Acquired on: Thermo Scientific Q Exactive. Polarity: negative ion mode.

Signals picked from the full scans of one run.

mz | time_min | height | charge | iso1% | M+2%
106.041 | 12.48 | 4.4e5 | - | - | -
100.986 | 12.49 | 2.2e5 | - | - | -
126.905 | 12.49 | 3.4e5 | - | - | -
126.905 | 12.54 | 3.2e5 | - | - | -
149.945 | 12.65 | 5.3e5 | - | - | -
103.957 | 12.66 | 4.0e5 | - | - | -
147.947 | 12.66 | 1.2e6 | 1 | 4 | -
142.996 | 12.66 | 3.7e5 | - | - | -
123.859 | 12.66 | 3.2e5 | - | - | -
236.879 | 12.66 | 2.5e5 | - | - | -
125.855 | 12.66 | 2.4e5 | - | - | -
105.955 | 12.66 | 2.0e5 | - | - | -
125.946 | 12.66 | 1.9e5 | - | - | -
235.954 | 12.67 | 2.6e5 | - | - | -
146.908 | 12.67 | 2.8e5 | - | - | -
203.869 | 12.69 | 5.7e5 | - | - | -
141.070 | 12.69 | 1.9e5 | - | - | -
123.857 | 12.70 | 3.8e5 | - | - | -
125.854 | 12.70 | 2.9e5 | - | - | -
250.031 | 12.70 | 2.6e5 | - | - | -
205.867 | 12.71 | 5.7e5 | - | - | -
123.947 | 12.71 | 3.7e5 | - | - | -
226.801 | 12.73 | 2.0e5 | - | - | -
218.828 | 12.73 | 1.9e5 | - | - | -
193.065 | 12.73 | 3.0e5 | - | - | -
238.878 | 12.75 | 2.2e5 | - | - | -
247.843 | 12.75 | 3.0e5 | - | - | -
217.836 | 12.75 | 2.2e5 | - | - | -
125.944 | 12.77 | 3.2e5 | - | - | -
245.845 | 12.77 | 2.8e5 | - | - | -
146.103 | 12.77 | 5.4e5 | - | - | -
175.036 | 12.77 | 2.8e5 | - | - | -
136.863 | 12.78 | 1.2e6 | - | - | -
125.855 | 12.78 | 3.5e5 | - | - | -
146.113 | 12.78 | 2.3e5 | - | - | -
138.860 | 12.78 | 2.1e5 | - | - | -
98.967 | 12.78 | 4.7e5 | - | - | -
221.053 | 12.78 | 2.2e5 | - | - | -
225.796 | 12.79 | 1.4e6 | - | - | -
168.028 | 12.79 | 1.4e6 | 1 | 7 | -
